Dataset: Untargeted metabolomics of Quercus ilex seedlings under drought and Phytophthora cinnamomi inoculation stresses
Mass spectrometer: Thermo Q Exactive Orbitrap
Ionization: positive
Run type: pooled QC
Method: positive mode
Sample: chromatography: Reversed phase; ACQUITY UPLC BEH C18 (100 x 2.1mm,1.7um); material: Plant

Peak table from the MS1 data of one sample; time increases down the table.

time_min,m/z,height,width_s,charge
4.39,275.0910,5.3e6,3,-
4.39,165.0908,3.0e6,5,1
4.39,371.1669,2.5e6,4,1
4.39,437.1435,1.9e6,3,-
4.39,493.1598,1.9e6,3,-
4.39,436.2171,1.6e6,4,-
4.39,331.1019,1.0e6,3,-
4.39,163.1478,9.2e5,3,-
4.40,223.0938,6.8e6,4,1
4.40,470.3695,2.3e6,3,-
4.40,499.2014,1.5e6,4,-
4.40,507.1680,1.3e6,4,-
4.40,516.2279,9.4e5,4,-
4.40,231.1124,8.9e5,3,-
4.42,249.0730,6.9e6,4,-
4.42,169.0857,3.8e6,3,-
4.42,201.1119,2.4e6,4,-
4.42,217.1070,2.1e6,3,-
4.42,322.1733,2.1e6,3,-
4.42,280.1751,1.3e6,3,-
4.42,235.1173,1.1e6,3,-
4.42,195.0987,1.0e6,4,-
4.43,129.0544,3.5e6,15,-
4.43,373.1827,2.8e6,4,-
4.43,309.1416,1.8e6,3,-
4.43,129.0908,1.2e6,7,-
4.43,375.1622,1.1e6,4,-
4.43,385.1464,1.1e6,4,-
4.43,593.2010,1.0e6,3,-
4.45,329.1203,3.9e6,3,1
4.45,225.1093,3.0e6,3,-
4.45,289.1278,2.9e6,3,-
4.45,307.1383,2.5e6,3,-
4.45,175.0751,2.3e6,3,-
4.45,233.0780,2.2e6,3,-
4.45,211.0963,1.7e6,6,-
4.45,107.0489,1.6e6,5,-
4.45,258.1333,1.5e6,3,-
4.45,133.0646,1.4e6,4,-
4.45,263.0886,1.2e6,3,-
4.45,251.0885,1.1e6,3,-
4.45,301.1277,9.3e5,3,-
4.46,137.0595,6.6e6,5,1
4.46,147.0438,4.2e6,4,1
4.46,408.1283,3.0e6,2,-
4.46,171.1013,2.6e6,4,-
4.46,438.1024,2.1e6,3,-
4.46,339.1070,2.0e6,3,-
4.46,293.1468,1.9e6,6,1
4.46,419.1518,1.6e6,6,1
4.46,355.1019,1.4e6,3,-
4.46,499.1779,1.3e6,5,-
4.46,155.1064,1.2e6,3,-
4.46,361.0892,1.0e6,3,-
4.46,237.1093,9.4e5,3,-
4.46,477.1725,9.1e5,5,-
4.47,374.1804,9.3e6,4,1
4.47,227.1250,4.2e6,4,-
4.47,425.1412,3.0e6,3,1
4.47,169.0493,2.5e6,4,1
4.47,402.2116,2.1e6,3,-
4.47,511.1778,2.0e6,5,-
4.47,420.1859,1.5e6,3,-
4.47,503.2090,1.4e6,4,-
4.47,522.1966,1.1e6,5,1
4.47,271.1648,1.1e6,6,-
4.47,177.0909,1.1e6,3,-
4.47,325.1729,8.5e5,6,-
4.49,467.1517,4.2e6,4,1
4.49,515.1866,2.7e6,3,-
4.49,411.1256,2.4e6,4,1
4.49,195.1015,1.9e6,4,-
4.49,121.0646,1.2e6,7,-
4.49,547.1414,1.1e6,3,-
4.49,445.1697,1.1e6,4,-
4.49,432.1652,8.5e5,3,-
4.50,211.1300,2.4e6,3,-
4.50,409.1109,1.3e6,3,-
4.50,427.1932,1.2e6,3,-
4.50,171.1376,1.1e6,4,-
4.50,374.1599,1.0e6,4,-
4.50,367.0784,9.5e5,3,-
4.51,371.1668,6.4e6,5,1
4.51,193.0858,5.6e6,6,1
4.51,405.1362,2.0e6,4,-
4.51,325.1389,1.6e6,3,-
4.51,384.1283,1.0e6,3,-
4.51,497.1618,9.1e5,2,-
4.51,505.2251,9.1e5,4,-
4.53,249.1119,7.7e6,3,1
4.53,370.1703,5.5e6,4,-
4.53,398.2015,2.7e6,3,-
4.53,349.1488,2.5e6,4,-
4.53,605.2197,2.3e6,3,1
4.53,565.1884,2.2e6,3,-
4.53,363.1434,2.2e6,4,-
4.53,305.0652,1.7e6,4,-
4.53,600.2642,1.5e6,3,-
4.53,267.1223,1.2e6,3,-
4.53,191.0911,1.1e6,4,-
